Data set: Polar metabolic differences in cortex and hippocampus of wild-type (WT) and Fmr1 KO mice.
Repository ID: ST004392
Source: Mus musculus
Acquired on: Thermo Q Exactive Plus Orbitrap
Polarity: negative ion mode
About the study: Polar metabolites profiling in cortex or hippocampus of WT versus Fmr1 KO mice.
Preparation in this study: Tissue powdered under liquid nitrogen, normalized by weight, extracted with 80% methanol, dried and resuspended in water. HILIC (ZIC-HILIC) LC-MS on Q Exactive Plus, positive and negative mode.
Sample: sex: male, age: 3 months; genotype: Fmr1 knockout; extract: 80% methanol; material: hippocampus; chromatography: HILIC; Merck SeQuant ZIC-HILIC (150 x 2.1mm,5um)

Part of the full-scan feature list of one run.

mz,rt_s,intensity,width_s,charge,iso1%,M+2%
118.040,459,5.6e4,6,-,-,-
93.008,459,3.5e4,7,-,-,-
189.077,459,3.5e4,12,-,-,-
116.070,461,2.8e5,61,-,-,-
87.007,461,2.7e5,35,-,-,-
325.095,461,6.6e4,13,-,-,-
327.087,461,6.5e4,19,-,-,-
321.049,461,5.5e4,19,-,-,-
203.053,461,4.5e4,13,-,-,-
123.901,461,4.2e4,91,-,-,-
113.060,461,3.2e4,19,-,-,-
179.055,462,1.8e5,22,-,-,-
153.091,462,4.9e4,181,-,-,-
363.023,463,6.4e4,16,1,14,-
85.028,464,2.3e5,9,-,-,-
400.080,464,7.2e4,13,-,-,-
330.081,464,4.3e4,13,-,-,-
192.988,465,4.5e4,13,-,-,-
289.070,465,3.2e4,10,-,-,-
257.819,465,1.4e5,7,-,-,-
255.822,465,1.3e5,7,-,-,-
259.816,465,5.3e4,6,-,-,-
170.832,467,1.2e5,16,-,-,-
210.931,467,9.1e4,14,-,-,-
145.051,467,7.9e4,4,-,-,-
130.040,467,7.1e4,4,-,-,-
157.051,467,6.8e4,4,-,-,-
133.051,467,5.8e4,4,-,-,-
215.032,467,3.4e4,10,-,-,-
209.934,467,3.2e4,6,-,-,-
263.041,467,3.2e4,13,-,-,-
172.829,468,6.0e4,14,-,-,-
686.100,468,7.7e4,13,1,26,-
355.105,468,4.1e4,10,-,-,-
208.934,470,2.3e5,14,-,-,-
230.067,470,1.1e5,21,-,-,-
381.085,470,7.8e4,16,-,-,-
168.835,470,7.0e4,16,-,-,-
286.912,470,6.4e4,12,-,-,-
73.792,470,5.3e4,9,-,-,-
171.077,470,5.0e4,17,-,-,-
332.057,470,4.8e4,20,-,-,-
421.029,470,4.8e4,13,-,-,-
328.060,470,3.5e4,16,-,-,-
639.187,470,3.4e4,10,-,-,-
788.091,470,3.4e4,16,-,-,-
126.055,470,3.3e4,27,-,-,-
189.087,471,2.8e5,14,-,-,-
78.958,471,2.4e5,4,-,-,-
92.927,471,1.0e5,14,-,-,-
371.136,471,8.8e4,13,-,-,-
285.046,471,8.6e4,13,-,-,-
245.078,471,6.6e4,13,-,-,-
490.050,471,6.0e4,13,1,27,-
370.014,471,4.4e4,9,-,-,-
498.164,471,2.1e5,12,1,20,-
366.057,471,1.4e5,9,1,14,32
497.168,471,5.4e4,10,-,-,-
259.093,471,4.1e4,16,-,-,-
130.061,472,2.9e5,4,-,-,-
565.202,472,1.2e5,10,1,24,-
326.065,472,1.1e5,11,1,15,-
149.044,472,8.2e4,27,-,-,-
94.924,472,7.2e4,11,-,-,-
383.551,472,4.8e4,20,-,-,-
166.043,472,4.4e4,19,-,-,-
245.007,472,4.1e4,14,-,-,-
264.055,472,4.0e4,12,-,-,-
274.177,472,3.6e4,10,-,-,-
247.040,472,3.5e4,12,-,-,-
372.012,473,4.0e4,10,-,-,-
239.077,474,1.8e5,25,1,13,-
429.141,474,1.1e5,13,-,-,-
157.036,474,1.1e5,14,-,-,-
412.072,474,1.1e5,10,1,15,-
193.815,474,6.2e4,21,-,-,-
420.082,474,6.2e4,10,-,-,-
246.057,474,5.8e4,19,-,-,-
73.792,474,4.4e4,11,-,-,-
190.050,474,4.1e4,17,-,-,-
122.032,474,3.9e4,12,-,-,-
343.051,474,3.8e4,10,-,-,-
411.076,474,3.6e4,10,-,-,-
331.555,474,1.8e5,20,-,-,-
500.126,474,1.0e5,13,1,26,-
428.146,474,3.3e4,13,-,-,-
170.045,475,3.1e5,14,-,-,-
112.987,475,2.7e5,34,-,-,-
78.917,475,2.6e5,17,-,-,-
132.867,475,1.9e5,17,-,-,-
288.120,475,1.2e5,14,1,13,-
220.082,475,7.3e4,13,-,-,-
248.071,475,6.1e4,9,-,-,-
123.055,475,4.7e4,6,-,-,-
315.023,475,4.2e4,5,-,-,-
725.162,475,3.9e4,9,-,-,-
89.020,475,3.7e4,14,-,-,-
175.061,475,3.6e4,16,-,-,-
508.109,475,3.5e4,22,-,-,-
625.191,476,9.6e4,9,1,30,-
498.111,476,6.2e4,12,-,-,-
229.996,477,2.5e5,18,-,-,-
190.035,477,1.9e5,113,-,-,-
83.012,477,1.8e5,33,-,-,-
174.012,477,1.8e5,50,1,18,-
390.023,477,1.7e5,9,-,-,-
388.025,477,1.4e5,10,1,16,-
201.801,477,1.4e5,23,-,-,-
253.131,477,1.3e5,17,-,-,-
119.034,477,1.1e5,19,-,-,-
98.060,477,7.1e4,14,-,-,-
209.030,477,5.3e4,33,-,-,-
119.053,477,5.0e4,14,-,-,-
555.173,477,4.4e4,10,-,-,-
261.055,477,4.2e4,13,-,-,-
677.144,477,3.9e4,9,-,-,-
556.169,477,1.6e5,11,1,26,-
487.148,477,1.5e5,13,1,15,-
80.915,478,3.0e5,20,-,-,-
281.081,478,2.7e5,15,1,14,5
404.015,478,1.9e5,16,-,-,-
319.003,478,1.4e5,13,-,-,-
134.894,478,1.3e5,21,-,-,-
98.966,478,9.3e4,17,-,-,-
256.050,478,7.6e4,17,-,-,-
439.090,478,6.0e4,14,-,-,-
345.991,478,5.5e4,4,-,-,-
241.072,478,3.9e4,17,-,-,-
661.118,478,3.2e4,11,-,-,-
663.148,478,3.2e4,7,-,-,-
294.069,480,2.9e5,16,-,-,-
185.012,480,2.9e5,14,-,-,-
321.001,480,1.2e5,14,1,15,-
136.862,480,5.2e4,24,-,-,-
230.997,480,5.1e4,17,-,-,-
136.891,480,4.3e4,14,-,-,-
344.092,480,3.2e4,26,-,-,-
265.066,480,3.2e4,11,-,-,-
243.027,480,3.2e4,6,-,-,-
149.060,480,3.2e4,6,-,-,-
586.141,480,1.0e5,10,1,20,-
406.011,480,5.5e4,14,-,-,-
486.152,480,3.9e4,10,-,-,-
134.046,481,3.3e5,9,-,-,-
228.009,481,2.8e5,27,-,-,-
164.835,481,1.8e5,23,-,-,-
107.035,481,1.6e5,13,-,-,-
319.100,481,1.3e5,17,-,-,-
536.068,481,8.9e4,10,1,27,-
125.000,481,7.9e4,18,-,-,-
226.984,481,7.8e4,24,-,-,-
443.121,481,3.8e4,7,-,-,-
318.076,481,3.8e4,7,-,-,-
538.084,481,1.0e5,10,1,22,-
428.110,481,4.9e4,16,-,-,-
254.698,482,1.5e5,26,3,26,-
152.995,482,1.5e5,20,-,-,-
502.011,482,6.5e4,22,-,-,-
950.223,482,6.5e4,10,-,-,-
345.995,482,6.3e4,8,-,-,-
346.015,482,6.1e4,7,-,-,-
158.846,482,3.5e4,20,-,-,-
286.105,482,3.2e4,4,-,-,-
576.031,483,9.3e4,10,-,-,-
346.090,483,7.2e4,6,-,-,-
368.037,484,1.4e5,21,-,-,-
243.083,484,1.3e5,17,-,-,-
130.050,484,1.2e5,10,-,-,-
134.864,484,9.3e4,31,-,-,-
77.014,484,7.3e4,7,-,-,-
167.010,484,4.4e4,11,-,-,-
295.072,484,3.5e4,16,-,-,-
254.933,484,3.2e4,13,-,-,-
232.082,484,5.1e4,16,-,-,-
450.030,484,4.7e4,24,-,-,-
317.112,484,3.3e4,17,-,-,-
128.034,485,2.5e5,35,-,-,-
211.001,485,1.8e5,23,-,-,-
172.009,485,1.6e5,21,-,-,-
168.035,485,1.4e5,11,-,-,-
86.514,485,1.2e5,24,-,-,-
168.042,485,7.1e4,16,-,-,-
698.079,485,6.0e4,11,-,-,-
148.051,485,5.7e4,7,-,-,-
124.039,485,5.1e4,18,-,-,-
386.035,485,4.8e4,19,-,-,-
155.107,485,3.8e4,11,-,-,-
229.001,485,3.2e4,7,-,-,-
226.048,485,2.2e5,22,-,-,-
554.212,485,6.0e4,10,-,-,-
578.028,485,3.8e4,10,-,-,-
406.022,487,1.7e5,21,-,-,-
715.101,487,6.0e4,23,-,-,-
103.039,487,4.0e4,13,-,-,-
201.113,487,3.8e4,17,-,-,-
213.016,487,3.8e4,14,-,-,-
372.053,487,5.1e4,30,-,-,-
188.020,488,1.3e5,16,-,-,-
145.050,488,9.5e4,26,-,-,-
190.017,488,4.8e4,14,-,-,-
690.317,488,4.6e4,10,-,-,-
93.044,488,4.4e4,16,-,-,-
299.105,488,3.6e4,5,-,-,-
346.021,488,9.0e4,20,-,-,-
297.108,488,8.4e4,8,-,-,-
541.057,489,3.1e5,26,1,21,-
477.125,489,2.7e5,14,-,-,-
123.055,489,6.4e4,4,-,-,-
559.248,489,6.4e4,7,-,-,-
186.019,489,5.9e4,14,-,-,-
358.415,489,5.4e4,9,-,-,-
81.044,489,4.1e4,6,-,-,-
149.060,489,3.9e4,11,-,-,-
232.102,490,3.9e4,16,-,-,-
518.235,490,3.7e4,12,-,-,-
173.081,491,1.4e5,47,-,-,-
83.024,491,8.9e4,7,-,-,-
132.065,491,6.8e4,16,-,-,-
346.109,491,3.7e4,7,-,-,-
341.150,491,7.7e4,16,-,-,-
346.090,491,7.6e4,9,-,-,-
346.264,491,6.6e4,9,-,-,-
389.169,491,6.0e4,11,-,-,-
649.304,491,4.6e4,10,-,-,-
500.112,491,3.9e4,16,-,-,-
152.043,492,2.8e5,18,-,-,-
143.107,492,2.8e5,47,-,-,-
89.036,492,1.8e5,18,-,-,-
97.027,492,1.3e5,18,-,-,-
159.065,492,1.2e5,35,-,-,-
170.041,492,9.8e4,18,-,-,-
609.198,492,6.2e4,16,1,26,-
478.129,492,4.7e4,14,-,-,-
430.147,492,3.6e4,10,-,-,-
231.098,493,2.5e5,20,-,-,-
299.088,493,7.5e4,10,-,-,-
663.106,494,2.7e5,26,-,-,-
131.058,494,1.6e5,17,-,-,-
392.201,494,1.5e5,8,1,15,-
284.089,494,1.1e5,18,-,-,-
414.171,494,1.0e5,9,1,32,-
304.078,494,1.0e5,12,-,-,-
654.340,494,9.2e4,7,1,23,-
362.102,494,6.2e4,27,-,-,-
739.265,494,5.3e4,13,-,-,-
138.019,494,5.2e4,6,-,-,-
346.009,494,5.0e4,20,-,-,-
345.842,494,4.9e4,7,-,-,-
175.115,494,3.4e4,9,-,-,-
299.079,494,3.4e4,12,-,-,-
499.108,494,2.6e5,14,-,-,-
515.082,494,3.2e4,9,-,-,-
608.195,495,2.5e5,14,-,-,-
124.987,495,2.3e5,30,-,-,-
88.047,495,1.5e5,7,-,-,-
115.002,495,1.4e5,7,-,-,-
88.003,495,1.2e5,36,-,-,-
88.066,495,1.2e5,11,-,-,-
558.064,495,9.5e4,14,-,-,-
523.270,495,7.0e4,7,-,-,-
213.078,495,5.4e4,10,-,-,-
96.019,495,4.0e4,9,-,-,-
199.097,495,3.9e4,9,-,-,-
78.965,495,3.9e4,7,-,-,-
166.043,495,3.7e4,14,-,-,-
378.105,495,9.9e4,12,-,-,-
346.121,495,7.0e4,5,-,-,-
206.030,497,2.3e5,41,-,-,-
402.165,497,1.9e5,9,-,-,-
215.114,497,8.7e4,14,-,-,-
429.170,497,5.5e4,9,1,18,-
88.045,497,5.5e4,6,-,-,-
385.146,497,5.3e4,9,-,-,-
407.201,497,4.5e4,8,-,-,-
254.015,497,4.1e4,4,-,-,-
113.047,497,3.5e4,9,-,-,-
195.055,497,3.2e4,7,-,-,-
145.054,498,2.9e5,7,-,-,-
302.100,498,2.3e5,24,1,17,-
139.983,498,2.0e5,14,-,-,-
336.106,498,9.7e4,6,-,-,-
276.131,498,7.3e4,9,-,-,-
299.100,498,7.2e4,9,-,-,-
187.108,498,7.2e4,16,-,-,-
302.055,498,5.1e4,12,-,-,-
314.087,498,5.0e4,8,-,-,-
345.985,498,4.9e4,6,-,-,-
259.057,498,4.2e4,12,-,-,-
255.077,498,4.0e4,4,-,-,-
444.170,498,3.4e4,7,-,-,-
337.089,499,3.2e5,10,1,6,-
83.024,499,3.2e5,6,-,-,-
121.040,499,2.4e5,84,-,-,-
82.028,499,1.8e5,10,-,-,-
493.053,499,1.3e5,8,-,-,-
163.061,499,1.2e5,4,-,-,-
110.035,499,1.0e5,7,-,-,-
108.019,499,1.0e5,6,-,-,-
81.044,499,9.4e4,4,-,-,-
123.055,499,9.3e4,6,-,-,-
86.023,499,8.8e4,18,-,-,-
275.089,499,7.8e4,13,1,9,-
95.024,499,6.2e4,7,-,-,-
125.017,499,4.9e4,9,-,-,-
94.028,499,4.6e4,10,-,-,-
103.058,499,3.4e4,6,-,-,-
299.025,499,3.3e4,10,-,-,-
277.059,500,1.2e5,10,-,-,-
514.107,500,7.1e4,8,-,-,-
285.073,500,3.7e4,16,-,-,-
253.050,500,3.2e4,10,-,-,-
125.034,501,3.1e5,11,-,-,-
313.113,501,1.3e5,8,1,15,-
124.051,501,1.0e5,4,-,-,-
381.110,501,8.6e4,13,-,-,-
249.055,501,6.8e4,12,-,-,-
243.062,501,5.5e4,16,-,-,-
159.102,501,4.6e4,150,-,-,-
423.115,501,4.1e4,7,-,-,-
294.179,501,3.4e4,17,-,-,-
436.113,501,3.3e4,7,-,-,-
364.091,501,8.9e4,12,-,-,-
247.039,501,8.5e4,11,-,-,-
321.083,501,3.3e4,10,-,-,-
170.045,502,3.2e5,11,-,-,-
298.024,502,1.5e5,8,-,-,-
84.044,502,1.3e5,20,-,-,-
473.066,502,1.1e5,12,1,18,-
99.055,502,6.6e4,7,-,-,-
97.039,502,6.2e4,13,-,-,-
511.161,502,5.6e4,6,-,-,-
427.114,502,5.1e4,9,-,-,-
285.022,502,4.6e4,12,-,-,-
220.178,502,3.5e4,7,-,-,-
491.153,502,3.2e4,8,-,-,-
316.034,502,3.0e5,8,1,10,-
636.176,502,5.0e4,6,-,-,-
167.043,504,3.0e5,16,-,-,-
124.020,504,2.5e5,6,-,-,-
99.044,504,1.8e5,14,-,-,-
129.054,504,1.1e5,31,-,-,-
596.085,504,8.5e4,7,-,-,-
281.045,504,7.3e4,17,-,-,-
653.140,504,7.3e4,13,1,37,-
137.060,504,5.2e4,8,-,-,-
254.034,504,5.1e4,6,-,-,-
313.100,504,3.6e4,4,-,-,-
272.045,504,3.5e4,7,-,-,-
292.059,504,2.4e5,10,1,9,-
473.077,504,4.1e4,10,-,-,-
124.051,505,3.2e5,6,-,-,-
123.991,505,2.4e5,11,-,-,-
365.135,505,2.2e5,18,-,-,-
253.002,505,2.2e5,11,-,-,-
522.088,505,2.1e5,8,1,18,-
124.022,505,1.6e5,4,-,-,-
113.034,505,1.1e5,18,-,-,-
204.051,505,9.1e4,10,-,-,-
150.022,505,6.9e4,13,-,-,-
380.092,505,6.9e4,6,-,-,-
423.095,505,6.1e4,8,1,41,-
397.007,505,3.9e4,13,-,-,-
373.057,505,3.7e4,7,-,-,-
433.113,505,3.6e4,10,-,-,-
374.053,505,8.8e4,7,-,-,-
417.060,505,3.2e4,10,-,-,-
165.018,506,3.2e5,20,-,-,-
375.037,506,2.9e5,20,1,16,-
787.117,506,1.7e5,11,-,-,-
234.991,506,1.5e5,13,-,-,-
630.121,506,1.4e5,8,1,18,22
367.052,506,1.1e5,4,-,-,-
378.072,506,1.1e5,9,-,-,-
390.048,506,9.5e4,10,-,-,-
270.077,506,9.1e4,7,-,-,-
103.039,506,7.0e4,7,-,-,-
185.117,506,5.6e4,8,-,-,-
262.076,506,4.6e4,10,-,-,-
337.079,506,4.4e4,5,-,-,-
356.031,506,3.5e4,6,-,-,-
273.007,506,3.4e4,5,-,-,-
379.069,507,3.1e5,12,-,-,-
505.107,507,1.2e5,11,-,-,-
357.027,507,9.3e4,7,-,-,-
292.046,507,4.0e4,10,-,-,-
345.063,507,3.4e4,10,-,-,-
127.005,508,1.8e5,6,-,-,-
189.003,508,1.5e5,16,-,-,-
163.999,508,1.4e5,17,-,-,-
108.011,508,1.3e5,18,-,-,-
162.048,508,1.2e5,11,-,-,-
423.030,508,5.2e4,31,-,-,-
272.082,508,4.3e4,3,-,-,-
255.196,508,3.9e4,3,-,-,-
283.191,508,3.6e4,3,-,-,-
436.023,508,3.4e4,17,-,-,-
81.952,509,3.2e5,20,-,-,-
106.040,509,2.9e5,7,-,-,-
175.049,509,2.6e5,6,-,-,-
80.964,509,2.4e5,21,-,-,-
